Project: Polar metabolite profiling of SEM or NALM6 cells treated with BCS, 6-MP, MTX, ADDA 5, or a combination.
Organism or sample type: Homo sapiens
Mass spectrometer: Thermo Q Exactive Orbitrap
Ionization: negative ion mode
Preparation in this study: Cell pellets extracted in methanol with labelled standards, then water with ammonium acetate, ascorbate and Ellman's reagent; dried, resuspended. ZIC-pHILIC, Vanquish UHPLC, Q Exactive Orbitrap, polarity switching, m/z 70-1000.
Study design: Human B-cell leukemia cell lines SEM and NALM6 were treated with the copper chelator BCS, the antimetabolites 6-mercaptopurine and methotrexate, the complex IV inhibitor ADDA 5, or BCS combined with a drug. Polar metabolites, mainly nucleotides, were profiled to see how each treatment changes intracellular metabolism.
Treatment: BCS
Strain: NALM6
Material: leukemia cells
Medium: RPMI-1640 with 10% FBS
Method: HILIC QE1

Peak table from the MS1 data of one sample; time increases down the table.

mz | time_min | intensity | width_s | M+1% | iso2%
323.063 | 6.06 | 2.4e6 | 6 | - | -
291.009 | 6.06 | 2.4e6 | 4 | 25 | -
139.999 | 6.06 | 2.3e6 | 6 | - | -
159.030 | 6.06 | 2.1e6 | 6 | - | -
505.003 | 6.06 | 2.1e6 | 4 | 16 | 3
291.036 | 6.06 | 2.1e6 | 6 | 15 | -
183.078 | 6.06 | 2.0e6 | 6 | - | -
287.041 | 6.06 | 2.0e6 | 3 | 4 | -
125.024 | 6.06 | 2.0e6 | 6 | - | -
378.989 | 6.06 | 1.9e6 | 4 | 21 | 35
431.095 | 6.06 | 1.9e6 | 5 | - | -
142.015 | 6.06 | 1.8e6 | 8 | - | -
165.997 | 6.06 | 1.8e6 | 6 | - | -
137.036 | 6.06 | 1.8e6 | 8 | - | -
342.095 | 6.06 | 1.8e6 | 4 | - | -
113.025 | 6.06 | 1.8e6 | 6 | - | -
277.057 | 6.06 | 1.8e6 | 3 | - | -
217.036 | 6.06 | 1.8e6 | 6 | - | -
432.062 | 6.06 | 1.7e6 | 4 | 23 | -
413.067 | 6.06 | 1.7e6 | 4 | - | -
135.057 | 6.06 | 1.6e6 | 6 | - | -
123.056 | 6.06 | 1.6e6 | 6 | - | -
436.046 | 6.06 | 1.5e6 | 5 | 7 | -
203.020 | 6.06 | 1.5e6 | 5 | - | -
121.041 | 6.06 | 1.4e6 | 6 | - | -
149.036 | 6.06 | 1.4e6 | 6 | - | -
265.057 | 6.06 | 1.4e6 | 5 | - | -
300.019 | 6.06 | 1.4e6 | 14 | 31 | -
273.073 | 6.06 | 1.3e6 | 4 | - | -
201.982 | 6.06 | 1.2e6 | 6 | - | -
200.020 | 6.06 | 1.2e6 | 5 | - | -
227.068 | 6.06 | 1.2e6 | 3 | - | -
230.011 | 6.06 | 1.2e6 | 4 | 21 | -
181.062 | 6.06 | 1.2e6 | 6 | - | -
303.084 | 6.06 | 1.2e6 | 4 | - | -
333.047 | 6.06 | 1.1e6 | 3 | - | -
256.047 | 6.06 | 1.1e6 | 3 | - | -
169.062 | 6.06 | 1.1e6 | 6 | - | -
307.068 | 6.06 | 1.1e6 | 5 | - | -
180.013 | 6.06 | 1.0e6 | 5 | - | -
254.016 | 6.06 | 1.0e6 | 3 | - | -
301.068 | 6.06 | 1.0e6 | 4 | - | -
292.068 | 6.06 | 1.0e6 | 4 | - | -
201.088 | 6.06 | 1.0e6 | 6 | - | -
187.098 | 6.06 | 9.8e5 | 5 | - | -
595.097 | 6.06 | 9.5e5 | 3 | 27 | -
187.025 | 6.06 | 9.4e5 | 6 | - | -
199.025 | 6.06 | 9.4e5 | 5 | - | -
353.009 | 6.06 | 9.1e5 | 4 | - | -
193.036 | 6.06 | 9.0e5 | 6 | - | -
348.030 | 6.06 | 8.9e5 | 4 | - | -
273.062 | 6.06 | 8.7e5 | 4 | - | -
246.062 | 6.06 | 8.6e5 | 3 | - | -
385.090 | 6.06 | 8.5e5 | 6 | - | -
116.035 | 6.06 | 8.5e5 | 6 | - | -
274.026 | 6.06 | 8.3e5 | 5 | - | -
164.059 | 6.06 | 8.2e5 | 5 | - | -
465.070 | 6.06 | 8.2e5 | 5 | - | -
389.074 | 6.06 | 8.2e5 | 14 | - | -
351.012 | 6.06 | 8.1e5 | 4 | - | -
229.083 | 6.06 | 8.0e5 | 4 | - | -
127.040 | 6.06 | 8.0e5 | 5 | - | -
263.041 | 6.06 | 7.8e5 | 5 | - | -
133.041 | 6.06 | 7.7e5 | 6 | - | -
381.971 | 6.06 | 7.7e5 | 5 | - | -
258.062 | 6.06 | 7.6e5 | 4 | - | -
235.046 | 6.06 | 7.4e5 | 3 | - | -
300.073 | 6.06 | 7.3e5 | 3 | - | -
229.016 | 6.06 | 7.3e5 | 5 | - | -
380.057 | 6.06 | 7.0e5 | 3 | - | -
317.052 | 6.06 | 6.8e5 | 4 | - | -
376.058 | 6.06 | 6.7e5 | 3 | - | -
313.105 | 6.06 | 6.7e5 | 3 | - | -
241.021 | 6.06 | 6.6e5 | 4 | - | -
248.078 | 6.06 | 6.6e5 | 5 | - | -
284.042 | 6.06 | 6.5e5 | 4 | - | -
73.030 | 6.06 | 6.5e5 | 6 | - | -
271.058 | 6.06 | 6.4e5 | 4 | - | -
229.959 | 6.06 | 6.2e5 | 5 | - | -
289.057 | 6.06 | 6.1e5 | 4 | - | -
429.080 | 6.06 | 5.7e5 | 6 | - | -
245.972 | 6.06 | 5.5e5 | 5 | - | -
244.047 | 6.06 | 5.5e5 | 4 | - | -
229.036 | 6.06 | 5.4e5 | 4 | - | -
244.008 | 6.06 | 5.4e5 | 3 | - | -
102.028 | 6.06 | 5.2e5 | 5 | - | -
439.046 | 6.06 | 5.2e5 | 4 | - | -
161.036 | 6.06 | 5.2e5 | 6 | - | -
329.100 | 6.06 | 5.2e5 | 4 | - | -
269.078 | 6.06 | 5.2e5 | 3 | - | -
587.111 | 6.06 | 5.2e5 | 3 | - | -
245.078 | 6.06 | 5.1e5 | 4 | - | -
174.041 | 6.06 | 5.1e5 | 8 | - | -
322.997 | 6.06 | 5.1e5 | 3 | - | -
689.027 | 6.06 | 5.0e5 | 5 | - | -
408.068 | 6.06 | 5.0e5 | 5 | - | -
115.040 | 6.06 | 4.8e5 | 27 | - | -
413.085 | 6.06 | 4.8e5 | 6 | - | -
314.052 | 6.06 | 4.8e5 | 6 | - | -
203.056 | 6.06 | 4.8e5 | 6 | - | -
229.977 | 6.06 | 4.7e5 | 4 | - | -
286.057 | 6.06 | 4.6e5 | 4 | - | -
311.053 | 6.06 | 4.6e5 | 4 | - | -
351.961 | 6.06 | 4.5e5 | 4 | - | -
262.057 | 6.06 | 4.5e5 | 4 | - | -
228.052 | 6.06 | 4.5e5 | 4 | - | -
728.993 | 6.06 | 4.4e5 | 6 | - | -
447.091 | 6.06 | 4.4e5 | 6 | - | -
225.052 | 6.06 | 4.3e5 | 3 | - | -
280.069 | 6.06 | 4.3e5 | 3 | - | -
395.001 | 6.06 | 4.2e5 | 6 | - | -
359.111 | 6.06 | 4.1e5 | 6 | - | -
457.057 | 6.06 | 4.1e5 | 6 | - | -
246.023 | 6.06 | 4.0e5 | 4 | - | -
289.029 | 6.09 | 1.9e6 | 4 | 29 | -
113.996 | 6.09 | 6.1e5 | 16 | - | -
174.017 | 6.12 | 1.1e6 | 6 | - | -
297.047 | 6.14 | 6.2e5 | 8 | - | -
72.993 | 6.17 | 7.6e5 | 21 | - | -
228.013 | 6.19 | 4.9e6 | 6 | - | -
333.019 | 6.19 | 2.9e6 | 16 | - | -
485.080 | 6.19 | 2.2e6 | 10 | 17 | -
384.051 | 6.19 | 1.4e6 | 11 | - | -
272.089 | 6.19 | 1.2e6 | 13 | - | -
301.068 | 6.19 | 8.3e5 | 8 | - | -
317.052 | 6.19 | 6.1e5 | 8 | - | -
273.062 | 6.19 | 6.0e5 | 12 | - | -
593.960 | 6.19 | 5.9e5 | 18 | - | -
316.068 | 6.19 | 5.7e5 | 8 | - | -
244.008 | 6.19 | 5.4e5 | 8 | - | -
180.067 | 6.20 | 5.4e6 | 14 | - | -
190.094 | 6.20 | 4.5e6 | 16 | - | -
177.041 | 6.20 | 3.8e6 | 22 | - | -
230.011 | 6.20 | 2.9e6 | 8 | - | -
130.023 | 6.20 | 2.4e6 | 8 | - | -
272.003 | 6.20 | 2.2e6 | 6 | - | -
192.052 | 6.20 | 1.9e6 | 14 | - | -
274.058 | 6.20 | 1.4e6 | 13 | - | -
168.984 | 6.20 | 1.2e6 | 24 | - | -
273.073 | 6.20 | 1.2e6 | 8 | - | -
150.002 | 6.20 | 1.1e6 | 8 | - | -
275.004 | 6.20 | 1.0e6 | 8 | - | -
291.975 | 6.20 | 9.4e5 | 6 | - | -
193.024 | 6.20 | 8.8e5 | 21 | - | -
169.008 | 6.20 | 8.0e5 | 21 | - | -
105.016 | 6.20 | 7.9e5 | 14 | - | -
214.036 | 6.20 | 5.4e5 | 21 | - | -
127.040 | 6.20 | 5.1e5 | 22 | - | -
294.055 | 6.20 | 4.8e5 | 8 | - | -
186.087 | 6.20 | 4.6e5 | 10 | - | -
134.047 | 6.20 | 4.2e5 | 16 | - | -
209.057 | 6.20 | 4.2e5 | 11 | - | -
271.058 | 6.20 | 4.1e5 | 8 | - | -
172.025 | 6.22 | 2.4e6 | 21 | - | -
88.988 | 6.22 | 2.1e6 | 91 | - | -
131.018 | 6.22 | 1.6e6 | 6 | - | -
155.046 | 6.22 | 1.0e6 | 11 | - | -
213.041 | 6.22 | 9.5e5 | 22 | - | -
161.046 | 6.22 | 8.3e5 | 24 | - | -
171.041 | 6.22 | 8.2e5 | 13 | - | -
143.035 | 6.22 | 7.6e5 | 22 | - | -
179.046 | 6.22 | 7.3e5 | 13 | - | -
201.088 | 6.22 | 7.0e5 | 13 | - | -
144.030 | 6.22 | 6.1e5 | 38 | - | -
219.015 | 6.22 | 6.1e5 | 21 | - | -
197.031 | 6.22 | 6.1e5 | 8 | - | -
216.052 | 6.22 | 5.7e5 | 24 | - | -
139.051 | 6.22 | 5.7e5 | 24 | - | -
229.083 | 6.22 | 5.7e5 | 8 | - | -
188.020 | 6.22 | 5.1e5 | 13 | - | -
215.068 | 6.22 | 4.4e5 | 11 | - | -
193.062 | 6.22 | 4.1e5 | 8 | - | -
137.025 | 6.22 | 4.0e5 | 10 | - | -
241.021 | 6.24 | 1.2e6 | 8 | - | -
489.008 | 6.24 | 5.7e5 | 13 | - | -
307.970 | 6.24 | 5.7e5 | 10 | - | -
302.052 | 6.25 | 1.3e6 | 20 | - | -
152.035 | 6.25 | 1.2e6 | 22 | - | -
275.980 | 6.25 | 9.4e5 | 13 | - | -
428.078 | 6.25 | 9.0e5 | 16 | - | -
227.068 | 6.25 | 8.2e5 | 11 | - | -
105.024 | 6.25 | 6.9e5 | 8 | - | -
263.067 | 6.25 | 6.4e5 | 13 | - | -
150.067 | 6.25 | 4.8e5 | 14 | - | -
185.057 | 6.25 | 4.6e5 | 10 | - | -
218.036 | 6.30 | 5.0e6 | 6 | - | -
233.031 | 6.30 | 4.9e6 | 22 | 9 | -
138.020 | 6.30 | 4.9e6 | 35 | - | -
206.031 | 6.30 | 4.8e6 | 21 | - | -
270.008 | 6.30 | 4.8e6 | 10 | 10 | -
407.065 | 6.30 | 4.5e6 | 5 | - | -
228.997 | 6.30 | 3.9e6 | 11 | 14 | -
323.063 | 6.30 | 3.8e6 | 20 | 15 | -
327.048 | 6.30 | 3.7e6 | 13 | - | -
275.997 | 6.30 | 3.6e6 | 12 | - | -
406.044 | 6.30 | 3.5e6 | 3 | - | -
322.003 | 6.30 | 2.9e6 | 13 | 16 | -
278.013 | 6.30 | 2.9e6 | 13 | 12 | -
586.993 | 6.30 | 2.8e6 | 13 | 26 | 14
275.041 | 6.30 | 2.5e6 | 16 | 12 | 58
230.067 | 6.30 | 2.4e6 | 16 | 13 | -
320.044 | 6.30 | 2.3e6 | 3 | - | -
461.075 | 6.30 | 2.3e6 | 11 | 21 | -
375.075 | 6.30 | 2.1e6 | 4 | 15 | -
350.976 | 6.30 | 2.0e6 | 13 | - | -
262.057 | 6.30 | 2.0e6 | 13 | 10 | -
259.046 | 6.30 | 1.9e6 | 20 | - | -
118.015 | 6.30 | 1.8e6 | 21 | - | -
406.993 | 6.30 | 1.6e6 | 4 | - | -
319.988 | 6.30 | 1.6e6 | 3 | - | -
229.987 | 6.30 | 1.5e6 | 20 | - | -
276.988 | 6.30 | 1.5e6 | 3 | - | -
245.972 | 6.30 | 1.5e6 | 4 | - | -
361.023 | 6.30 | 1.4e6 | 3 | - | -
492.068 | 6.30 | 1.4e6 | 5 | - | -
243.051 | 6.30 | 1.4e6 | 16 | - | -
242.029 | 6.30 | 1.3e6 | 8 | - | -
303.036 | 6.30 | 1.3e6 | 20 | - | -
151.996 | 6.30 | 1.1e6 | 8 | - | -
154.981 | 6.30 | 9.8e5 | 38 | - | -
405.048 | 6.30 | 9.6e5 | 3 | - | -
523.132 | 6.30 | 9.5e5 | 10 | 9 | -
319.048 | 6.30 | 9.5e5 | 3 | - | -
397.042 | 6.30 | 9.5e5 | 5 | - | -
183.030 | 6.30 | 9.1e5 | 24 | - | -
321.047 | 6.30 | 8.8e5 | 5 | - | -
233.048 | 6.30 | 8.2e5 | 8 | - | -
126.905 | 6.30 | 7.7e5 | 24 | - | -
357.095 | 6.30 | 7.4e5 | 5 | - | -
169.014 | 6.30 | 7.3e5 | 29 | - | -
449.075 | 6.30 | 7.1e5 | 5 | - | -
406.068 | 6.30 | 7.1e5 | 13 | - | -
563.107 | 6.30 | 6.5e5 | 12 | - | -
276.073 | 6.30 | 6.5e5 | 4 | - | -
247.094 | 6.30 | 6.4e5 | 6 | - | -
286.057 | 6.30 | 6.3e5 | 10 | - | -
131.035 | 6.30 | 6.3e5 | 18 | - | -
231.013 | 6.30 | 6.3e5 | 9 | - | -
373.023 | 6.30 | 6.1e5 | 6 | - | -
460.079 | 6.30 | 6.1e5 | 8 | - | -
245.039 | 6.30 | 6.1e5 | 3 | - | -
401.057 | 6.30 | 6.0e5 | 13 | - | -
114.020 | 6.30 | 6.0e5 | 50 | - | -
182.046 | 6.30 | 5.9e5 | 29 | - | -
404.045 | 6.30 | 5.9e5 | 6 | - | -
181.070 | 6.30 | 5.7e5 | 14 | - | -
130.999 | 6.30 | 5.6e5 | 21 | - | -
190.027 | 6.30 | 5.6e5 | 14 | - | -
419.067 | 6.30 | 5.6e5 | 5 | - | -
419.084 | 6.30 | 5.3e5 | 4 | - | -
245.078 | 6.30 | 5.2e5 | 19 | - | -
385.053 | 6.30 | 5.1e5 | 5 | - | -
181.026 | 6.30 | 4.9e5 | 24 | - | -
139.004 | 6.30 | 4.9e5 | 24 | - | -
170.046 | 6.30 | 4.7e5 | 24 | - | -
287.059 | 6.30 | 4.6e5 | 5 | - | -
318.045 | 6.30 | 4.6e5 | 3 | - | -
132.030 | 6.30 | 4.5e5 | 27 | - | -
272.041 | 6.30 | 4.5e5 | 3 | - | -
474.087 | 6.30 | 4.4e5 | 6 | - | -
243.032 | 6.30 | 4.3e5 | 6 | - | -
374.080 | 6.30 | 4.3e5 | 4 | - | -
291.073 | 6.30 | 4.1e5 | 12 | - | -
152.989 | 6.33 | 2.1e6 | 55 | - | -
100.041 | 6.33 | 1.4e6 | 24 | - | -
140.035 | 6.33 | 8.2e5 | 26 | - | -
151.061 | 6.33 | 7.0e5 | 19 | - | -
232.974 | 6.33 | 4.6e5 | 12 | - | -
192.030 | 6.36 | 5.9e5 | 29 | - | -
82.030 | 6.38 | 1.3e6 | 13 | - | -
126.020 | 6.38 | 1.3e6 | 48 | - | -
152.059 | 6.38 | 8.7e5 | 13 | - | -
193.008 | 6.38 | 5.8e5 | 40 | - | -
153.031 | 6.41 | 2.0e6 | 43 | - | -
403.556 | 6.41 | 1.2e6 | 12 | - | -
304.048 | 6.41 | 1.1e6 | 11 | - | -
129.031 | 6.41 | 8.1e5 | 21 | - | -
350.073 | 6.41 | 7.7e5 | 13 | - | -
415.100 | 6.41 | 6.0e5 | 10 | - | -
190.045 | 6.41 | 5.3e5 | 6 | - | -
328.051 | 6.41 | 5.2e5 | 13 | - | -
294.994 | 6.41 | 5.2e5 | 8 | - | -
391.054 | 6.41 | 4.8e5 | 10 | - | -
137.025 | 6.41 | 4.7e5 | 10 | - | -
505.065 | 6.41 | 4.5e5 | 7 | - | -
256.237 | 6.41 | 4.2e5 | 4 | - | -
138.020 | 6.44 | 5.7e6 | 42 | - | -
169.992 | 6.44 | 5.0e6 | 29 | - | -
138.986 | 6.44 | 4.2e6 | 30 | 6 | -
167.005 | 6.44 | 2.4e6 | 43 | - | -
86.025 | 6.44 | 2.2e6 | 14 | - | -
209.031 | 6.44 | 2.1e6 | 16 | - | -
110.025 | 6.44 | 2.1e6 | 40 | - | -
189.052 | 6.44 | 1.8e6 | 21 | - | -
151.997 | 6.44 | 1.6e6 | 5 | - | -
170.010 | 6.44 | 1.3e6 | 48 | - | -
98.025 | 6.44 | 1.3e6 | 21 | - | -
215.020 | 6.44 | 1.2e6 | 21 | - | -
122.025 | 6.44 | 1.1e6 | 22 | - | -
136.040 | 6.44 | 1.1e6 | 50 | - | -
183.041 | 6.44 | 1.0e6 | 21 | - | -
123.009 | 6.44 | 9.9e5 | 30 | - | -
166.015 | 6.44 | 8.9e5 | 67 | - | -
164.039 | 6.44 | 8.6e5 | 11 | - | -
122.991 | 6.44 | 7.6e5 | 29 | - | -
187.073 | 6.44 | 7.1e5 | 16 | - | -
74.025 | 6.44 | 6.6e5 | 50 | - | -
322.981 | 6.44 | 6.3e5 | 13 | - | -
163.077 | 6.44 | 6.2e5 | 16 | - | -
158.046 | 6.44 | 5.8e5 | 29 | - | -
173.082 | 6.44 | 5.6e5 | 11 | - | -
168.030 | 6.44 | 5.2e5 | 18 | - | -
415.008 | 6.44 | 4.8e5 | 12 | - | -
167.989 | 6.44 | 4.5e5 | 5 | - | -
189.004 | 6.44 | 4.5e5 | 13 | - | -
125.036 | 6.44 | 4.4e5 | 11 | - | -
177.031 | 6.44 | 4.3e5 | 32 | - | -
200.057 | 6.44 | 4.1e5 | 18 | - | -
131.012 | 6.44 | 4.1e5 | 8 | - | -
184.979 | 6.44 | 4.0e5 | 18 | - | -
394.945 | 6.44 | 4.0e5 | 11 | - | -
403.061 | 6.46 | 5.7e6 | 12 | 15 | -
245.972 | 6.46 | 4.8e6 | 3 | - | -
409.044 | 6.46 | 4.7e6 | 7 | 11 | -
293.052 | 6.46 | 4.1e6 | 13 | - | -
181.992 | 6.46 | 4.1e6 | 27 | - | -
390.050 | 6.46 | 3.9e6 | 12 | - | -
382.064 | 6.46 | 3.5e6 | 13 | - | -
138.002 | 6.46 | 3.4e6 | 27 | - | -
249.043 | 6.46 | 3.2e6 | 8 | 6 | -
162.041 | 6.46 | 3.1e6 | 29 | - | -
257.031 | 6.46 | 3.1e6 | 11 | 11 | -
381.080 | 6.46 | 2.9e6 | 12 | - | -
229.959 | 6.46 | 2.1e6 | 8 | - | -
364.053 | 6.46 | 1.9e6 | 13 | - | -
229.977 | 6.46 | 1.9e6 | 3 | - | -
346.079 | 6.46 | 1.8e6 | 7 | - | -
255.233 | 6.46 | 1.8e6 | 13 | - | -
426.938 | 6.46 | 1.8e6 | 10 | 19 | -
155.000 | 6.46 | 1.7e6 | 10 | - | -
323.043 | 6.46 | 1.7e6 | 13 | - | -
402.992 | 6.46 | 1.6e6 | 8 | - | -
276.988 | 6.46 | 1.4e6 | 6 | - | -
549.988 | 6.46 | 1.4e6 | 12 | 24 | -
292.068 | 6.46 | 1.4e6 | 20 | - | -
389.054 | 6.46 | 1.2e6 | 7 | - | -
336.021 | 6.46 | 1.2e6 | 7 | - | -
260.993 | 6.46 | 1.1e6 | 6 | - | -
790.939 | 6.46 | 1.1e6 | 10 | - | -
408.060 | 6.46 | 1.1e6 | 6 | 9 | -
123.015 | 6.46 | 1.1e6 | 24 | - | -
305.051 | 6.46 | 1.1e6 | 20 | - | -
492.084 | 6.46 | 1.0e6 | 5 | - | -
185.987 | 6.46 | 1.0e6 | 27 | - | -
421.045 | 6.46 | 1.0e6 | 6 | - | -
222.062 | 6.46 | 9.9e5 | 11 | - | -
362.085 | 6.46 | 9.8e5 | 3 | - | -
351.012 | 6.46 | 9.6e5 | 7 | - | -
455.042 | 6.46 | 9.6e5 | 11 | 35 | -
408.048 | 6.46 | 8.9e5 | 14 | - | -
234.062 | 6.46 | 8.8e5 | 19 | - | -
229.036 | 6.46 | 8.8e5 | 16 | - | -
263.023 | 6.46 | 8.7e5 | 3 | - | -
334.059 | 6.46 | 8.7e5 | 6 | - | -
293.176 | 6.46 | 8.7e5 | 8 | - | -
319.079 | 6.46 | 8.7e5 | 13 | - | -
511.076 | 6.46 | 8.4e5 | 3 | - | -
198.005 | 6.46 | 8.4e5 | 18 | - | -
263.041 | 6.46 | 8.0e5 | 5 | - | -
380.987 | 6.46 | 7.7e5 | 7 | - | -
377.073 | 6.46 | 7.5e5 | 5 | - | -
261.967 | 6.46 | 7.5e5 | 4 | - | -
248.078 | 6.46 | 7.1e5 | 21 | - | -
290.100 | 6.46 | 7.1e5 | 3 | - | -
413.084 | 6.46 | 7.0e5 | 4 | - | -
410.961 | 6.46 | 6.9e5 | 3 | - | -
294.084 | 6.46 | 6.8e5 | 6 | - | -
325.998 | 6.46 | 6.7e5 | 3 | - | -
201.982 | 6.46 | 6.6e5 | 6 | - | -
419.036 | 6.46 | 6.5e5 | 8 | - | -
243.062 | 6.46 | 6.4e5 | 13 | - | -
242.177 | 6.46 | 6.4e5 | 16 | - | -
303.975 | 6.46 | 6.4e5 | 13 | - | -
172.958 | 6.46 | 6.4e5 | 16 | - | -
433.044 | 6.46 | 6.1e5 | 6 | - | -
523.075 | 6.46 | 5.8e5 | 3 | - | -
414.078 | 6.46 | 5.8e5 | 7 | - | -
248.046 | 6.46 | 5.8e5 | 9 | - | -
337.013 | 6.46 | 5.6e5 | 13 | - | -
485.127 | 6.46 | 5.6e5 | 4 | - | -
625.950 | 6.46 | 5.5e5 | 4 | - | -
311.089 | 6.46 | 5.5e5 | 16 | - | -
347.043 | 6.46 | 5.4e5 | 5 | - | -
276.073 | 6.46 | 5.4e5 | 6 | - | -
349.058 | 6.46 | 5.4e5 | 4 | - | -
156.030 | 6.46 | 5.3e5 | 30 | - | -
399.090 | 6.46 | 5.2e5 | 8 | - | -
263.077 | 6.46 | 5.2e5 | 5 | - | -
273.977 | 6.46 | 5.2e5 | 8 | - | -
331.049 | 6.46 | 5.2e5 | 7 | - | -
